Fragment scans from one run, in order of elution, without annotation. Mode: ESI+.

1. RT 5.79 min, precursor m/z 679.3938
263.242  100; 337.177  56; 461.244  52; 677.408  51; 321.053  49; 205.189  44; 407.250  42; 173.096  38; 458.231  38; 306.911  37; 539.285  37; 135.117  36; 291.236  36; 243.131  35

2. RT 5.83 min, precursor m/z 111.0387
87.006  100; 98.066  60; 107.947  46

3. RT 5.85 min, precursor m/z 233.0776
233.080  100; 203.096  30; 150.941  29; 191.020  20

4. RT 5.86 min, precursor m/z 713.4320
115.075  100; 157.110  74; 697.447  69; 257.950  66; 387.885  66; 375.234  65; 493.225  65; 711.415  64; 432.231  59; 479.274  59; 656.463  58; 237.136  57; 411.216  57; 163.153  56

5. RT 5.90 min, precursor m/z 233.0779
233.075  100; 211.626  39; 151.077  33; 82.421  23; 194.386  18; 118.389  9; 121.564  4

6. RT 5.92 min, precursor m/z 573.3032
313.271  100; 555.291  43; 314.278  23; 155.012  16; 571.315  15; 155.099  12; 157.118  11; 173.034  10; 183.097  10; 401.289  10; 509.561  10; 97.066  9; 227.129  9; 305.140  9

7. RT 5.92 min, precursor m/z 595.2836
595.284  100; 203.065  30; 545.392  29; 409.243  28; 373.158  27; 283.013  26; 592.448  26; 173.115  25; 289.133  25; 281.138  25; 382.186  25; 253.186  24; 593.395  24; 210.131  23

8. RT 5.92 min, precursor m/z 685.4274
685.423  100; 683.394  57; 347.171  56; 683.405  52; 223.177  50; 279.154  49; 401.216  47; 227.052  46; 391.303  46; 535.318  45; 267.120  44; 664.379  43; 205.127  42; 219.103  41

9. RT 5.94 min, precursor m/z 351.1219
351.121  100; 245.960  67; 223.133  66; 289.217  60; 123.079  56; 295.034  54; 172.015  50; 227.145  46; 295.943  42; 221.130  41; 279.171  41; 311.252  40; 189.142  39; 208.917  39

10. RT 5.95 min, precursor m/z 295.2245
295.228  100; 293.214  48; 282.148  38; 115.073  30; 140.115  28; 99.040  27; 99.869  26; 277.171  25; 291.192  25; 237.219  24; 279.239  24; 271.849  22; 221.127  22; 289.011  19

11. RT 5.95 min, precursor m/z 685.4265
685.428  100; 683.432  56; 371.217  50; 172.130  43; 189.052  39; 155.141  38; 241.126  35; 474.224  32; 373.165  31; 168.090  31; 343.249  30; 113.056  29; 452.331  29; 138.133  28

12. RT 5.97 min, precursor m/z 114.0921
114.092  100; 96.078  20; 97.066  17

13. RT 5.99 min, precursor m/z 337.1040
337.103  100; 149.136  64; 229.057  61; 335.165  61; 247.140  59; 222.106  56; 306.201  55; 125.096  52; 293.203  52; 281.120  51; 318.686  51; 137.026  48; 275.238  46; 317.179  46

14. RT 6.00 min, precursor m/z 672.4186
655.411  100; 670.411  62; 159.130  60; 171.119  60; 296.155  59; 647.375  58; 619.414  55; 133.103  52; 227.125  52; 193.119  51; 221.153  50; 227.183  49; 380.187  49; 403.261  49

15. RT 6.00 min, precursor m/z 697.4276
697.421  100; 356.186  46; 231.268  44; 494.250  41; 85.031  40; 663.329  40; 695.451  40; 126.103  40; 469.327  39; 265.210  38; 315.157  36; 677.447  36; 141.088  36; 693.389  36

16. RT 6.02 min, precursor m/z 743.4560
741.440  100; 608.344  73; 227.132  71; 259.158  70; 111.078  64; 243.140  63; 473.292  63; 99.046  63; 735.883  60; 255.141  59; 701.416  59; 125.099  58; 233.073  56; 385.204  56

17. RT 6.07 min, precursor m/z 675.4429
672.464  100; 251.178  70; 375.220  55; 671.446  49; 546.111  43; 201.129  43; 211.092  43; 169.131  42; 657.443  42; 658.436  42; 673.459  42; 270.130  40; 547.813  40; 265.216  40

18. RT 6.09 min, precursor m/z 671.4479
671.443  100; 155.106  67; 487.318  62; 149.097  50; 568.288  49; 157.088  47; 159.098  46; 197.062  46; 189.129  44; 260.212  44; 282.288  44; 277.187  43; 187.043  41; 501.328  41

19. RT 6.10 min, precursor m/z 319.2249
319.228  100; 159.118  46; 125.092  43; 231.080  43; 127.108  39; 253.211  39; 317.331  39; 303.251  36; 302.224  33; 285.248  30; 301.216  30; 317.207  30; 286.132  29; 221.106  27

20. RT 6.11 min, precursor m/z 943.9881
943.988  100; 93.069  53; 699.378  52; 671.495  51; 465.292  47; 882.826  46; 667.313  45; 171.104  44; 199.029  41; 216.130  41; 283.167  41; 305.186  41; 499.096  41; 682.117  41

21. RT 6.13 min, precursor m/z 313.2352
313.233  100; 239.742  36; 298.301  33; 105.067  32; 161.012  30; 279.221  30; 153.129  28; 95.086  28; 296.288  27; 169.118  27; 135.117  25; 289.065  25; 295.133  23; 97.101  23

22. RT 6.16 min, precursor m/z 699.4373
699.443  100; 163.077  14; 681.420  8; 697.425  6; 210.033  6; 309.197  6; 683.418  6; 470.103  6; 512.356  6; 109.105  5; 189.164  5; 227.132  5; 285.127  5; 477.263  5

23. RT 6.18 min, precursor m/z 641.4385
623.431  100; 137.133  50; 624.434  48; 641.438  46; 451.239  36; 140.162  33; 455.272  33; 429.268  32; 435.328  32; 468.311  31; 213.187  30; 430.134  30; 521.345  30; 254.171  29

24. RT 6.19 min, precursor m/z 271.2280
271.229  100; 207.215  87; 95.084  54; 171.106  54; 111.080  52; 153.063  48; 133.103  42; 99.082  40; 217.195  36; 237.222  36; 229.993  29; 255.227  27; 218.195  22; 268.910  8

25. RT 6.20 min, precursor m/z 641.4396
137.129  100; 624.425  63; 623.428  50; 535.285  44; 641.443  42; 229.160  40; 245.150  35; 197.131  34; 164.114  33; 216.124  33; 429.272  33; 156.153  32; 297.185  32; 435.322  32

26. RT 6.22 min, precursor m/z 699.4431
699.442  100; 697.415  19; 191.116  16; 407.331  16; 317.172  14; 635.427  14; 121.104  14; 149.097  14; 269.145  14; 508.251  13; 168.114  13; 439.310  13; 355.207  13; 367.202  12

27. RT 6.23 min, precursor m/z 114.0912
114.092  100; 114.062  24

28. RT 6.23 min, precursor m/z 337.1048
337.104  100; 335.217  89; 326.681  53; 284.255  45; 200.059  44; 294.171  44; 107.085  41; 223.168  41; 279.021  41; 97.107  41; 119.089  38; 170.011  36; 176.075  34; 293.220  34

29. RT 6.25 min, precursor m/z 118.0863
118.088  100; 91.873  47

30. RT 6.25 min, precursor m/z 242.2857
242.282  100; 181.867  45; 100.506  30; 110.791  17; 76.837  16

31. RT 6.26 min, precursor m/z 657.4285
435.337  100; 207.136  92; 655.412  81; 205.125  75; 263.184  70; 235.157  68; 471.313  66; 229.198  64; 360.174  62; 623.418  59; 207.082  58; 457.297  58; 655.380  58; 295.847  58

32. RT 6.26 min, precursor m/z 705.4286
393.272  100; 366.133  92; 167.107  90; 307.214  72; 365.138  72; 705.419  62; 197.132  54; 591.372  53; 177.055  53; 703.451  52; 605.418  51; 319.218  50; 419.338  49; 217.160  48

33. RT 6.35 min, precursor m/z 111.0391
79.018  100; 97.028  72; 108.021  71; 97.971  26; 100.032  16

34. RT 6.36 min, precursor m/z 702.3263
163.076  100; 343.155  34; 365.137  14; 360.180  12; 344.159  9; 164.080  9

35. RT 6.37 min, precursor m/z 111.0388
99.013  100; 87.005  39; 109.041  35

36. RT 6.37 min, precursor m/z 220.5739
209.066  100; 190.051  53; 210.077  50; 215.027  50; 163.077  43; 164.076  42; 177.111  42; 178.999  41; 105.033  40; 90.978  33; 197.006  30; 218.016  17; 105.928  5

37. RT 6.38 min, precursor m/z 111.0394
99.530  100; 98.511  79; 99.552  43; 109.513  38; 88.027  33; 99.013  32; 90.526  29; 108.758  22; 108.516  11; 91.232  11; 88.387  7

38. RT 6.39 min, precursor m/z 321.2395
321.239  100; 95.094  38; 245.072  34; 221.097  31; 303.065  31; 141.055  31; 137.093  29; 219.210  28; 307.305  25; 98.985  24; 305.180  24; 266.143  22; 281.254  22; 276.943  16

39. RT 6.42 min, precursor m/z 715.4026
455.374  100; 713.432  32; 457.393  25; 456.377  24; 677.416  23; 425.377  21; 94.951  21; 195.127  21; 712.433  21; 697.457  20; 165.091  20; 455.420  20; 215.175  19; 229.075  19

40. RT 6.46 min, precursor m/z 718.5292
133.087  100; 205.127  86; 701.509  75; 182.071  74; 684.411  73; 716.431  73; 491.276  72; 272.200  69; 279.124  67; 89.061  65; 375.211  63; 177.113  61; 175.108  59; 85.103  56

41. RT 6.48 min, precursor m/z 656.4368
133.086  100; 561.401  78; 656.433  69; 647.928  63; 177.114  60; 648.926  54; 375.261  51; 169.121  45; 639.417  45; 173.135  42; 147.085  40; 465.275  40; 471.364  39; 605.411  38

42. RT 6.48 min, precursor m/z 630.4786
630.477  100; 177.113  29; 133.086  27; 276.157  27; 134.090  26; 565.311  24; 193.133  23; 97.951  21; 166.098  21; 273.194  19; 208.139  18; 117.086  18; 137.137  17; 231.105  17

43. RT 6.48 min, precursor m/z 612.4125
612.407  100; 495.258  57; 89.062  55; 577.371  44; 259.210  43; 425.291  41; 540.847  41; 233.074  40; 604.396  40; 144.072  38; 227.203  38; 234.097  38; 102.065  38; 196.114  38

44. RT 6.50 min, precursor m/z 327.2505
327.253  100; 151.983  15; 167.105  14; 131.083  12; 325.160  9; 140.065  9; 261.928  9; 324.300  9; 141.128  9; 275.159  8; 267.263  7; 118.093  6; 324.833  4; 165.160  4

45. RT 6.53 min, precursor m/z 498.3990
481.369  100; 133.085  82; 498.399  62; 135.115  52; 127.079  45; 221.136  43; 183.105  43; 248.138  42; 89.058  38; 253.218  38; 316.896  38; 140.075  37; 167.116  36; 227.205  35

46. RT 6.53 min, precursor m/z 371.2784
371.276  100; 283.265  38; 179.151  11; 207.211  11; 231.108  11; 123.081  10; 245.071  10; 356.265  10; 97.101  9; 143.112  8; 355.290  8; 193.152  8; 245.222  8; 155.138  7

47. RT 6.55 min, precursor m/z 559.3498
397.225  100; 371.243  63; 227.128  62; 415.234  50; 541.337  49; 125.104  41; 133.085  31; 372.245  27; 353.237  24; 416.238  24; 127.116  23; 361.236  23; 371.347  22; 335.238  21

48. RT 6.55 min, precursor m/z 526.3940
227.201  100; 526.398  49; 181.032  24; 133.087  23; 228.201  23; 342.149  22; 287.159  21; 221.139  21; 387.232  21; 215.114  20; 411.224  20; 424.291  20; 509.364  20; 80.054  20

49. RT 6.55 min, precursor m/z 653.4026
653.400  100; 651.426  52; 184.071  48; 609.354  32; 171.103  29; 605.355  29; 377.293  29; 139.069  28; 152.115  28; 223.168  27; 328.167  27; 610.373  27; 227.133  26; 137.093  26

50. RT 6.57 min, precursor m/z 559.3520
541.339  100; 227.128  81; 228.127  66; 397.224  64; 139.896  45; 371.239  42; 415.235  42; 542.337  42; 416.224  40; 469.241  40; 335.136  37; 121.102  37; 209.075  37; 353.288  37

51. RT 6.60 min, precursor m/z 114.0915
114.091  100; 82.535  20; 96.080  15; 106.199  9; 80.728  2; 84.683  2

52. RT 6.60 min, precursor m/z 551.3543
226.788  100; 250.155  94; 274.184  94; 337.747  92; 115.960  87; 549.376  86; 147.085  82; 237.142  82; 198.078  79; 232.127  79; 459.236  77; 95.088  74; 311.277  73; 533.342  72

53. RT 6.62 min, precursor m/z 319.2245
319.222  100; 95.086  26; 97.062  24; 147.048  22; 134.079  18; 283.274  18; 231.129  18; 225.058  16; 97.097  15; 151.975  14; 162.136  14; 317.218  13; 315.945  12; 194.109  10

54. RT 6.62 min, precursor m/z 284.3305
284.331  100; 265.251  20; 199.174  12; 266.159  11; 269.092  10; 189.093  10; 267.091  10; 109.099  10; 248.247  10; 97.097  10; 150.104  9; 147.080  8; 149.136  8; 205.190  8

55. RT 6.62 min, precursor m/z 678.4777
291.229  100; 678.482  97; 661.441  86; 247.206  81; 133.087  79; 675.434  72; 149.095  64; 641.440  49; 110.068  48; 410.189  46; 147.079  45; 473.361  44; 668.922  42; 127.114  41

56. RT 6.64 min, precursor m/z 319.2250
319.226  100; 189.112  12; 265.261  11; 153.166  11; 163.148  11; 285.232  10; 261.162  9; 276.189  8; 283.259  8; 284.195  7; 135.092  7; 295.085  7; 285.168  6; 285.198  6

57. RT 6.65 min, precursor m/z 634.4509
634.453  100; 133.090  35; 617.424  24; 177.110  21; 165.090  21; 247.208  20; 291.231  20; 453.348  20; 421.278  19; 248.214  18; 337.100  18; 295.687  17; 96.087  16; 320.199  16

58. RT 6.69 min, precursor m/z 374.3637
374.359  100; 338.339  29; 287.152  21; 139.109  21; 123.112  19; 125.099  18; 339.341  17; 231.020  17; 265.262  17; 279.227  17; 255.088  16; 326.329  16; 97.105  15; 277.155  15

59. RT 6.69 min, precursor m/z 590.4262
133.088  100; 191.127  40; 114.054  39; 255.211  38; 386.215  37; 348.313  36; 109.069  36; 193.058  35; 488.209  35; 518.797  34; 215.129  33; 535.392  33; 183.127  33; 573.406  33

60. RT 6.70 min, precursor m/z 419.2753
419.279  100; 163.076  8; 333.163  7; 204.032  7; 99.124  7; 293.139  7; 287.081  5; 405.320  5; 247.249  5; 385.313  5; 167.105  5; 133.087  5; 391.177  5; 291.131  5

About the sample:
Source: Homo sapiens
Mass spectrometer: maXis
Study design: Skin swabs from a single volunteer were collected at psoriasis lesions and at nearby healthy skin to compare skin metabolites. The design is a pilot observational comparison of lesional versus healthy skin, with blanks and empty swabs.
Extract: ethanol-water (1:1)
Clinical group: healthy
Material: skin swab
Method: C18 reverse phase, ESI positive, maXis
Data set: Metabolites of psoriasis vs healthy skin Pilot study
Repository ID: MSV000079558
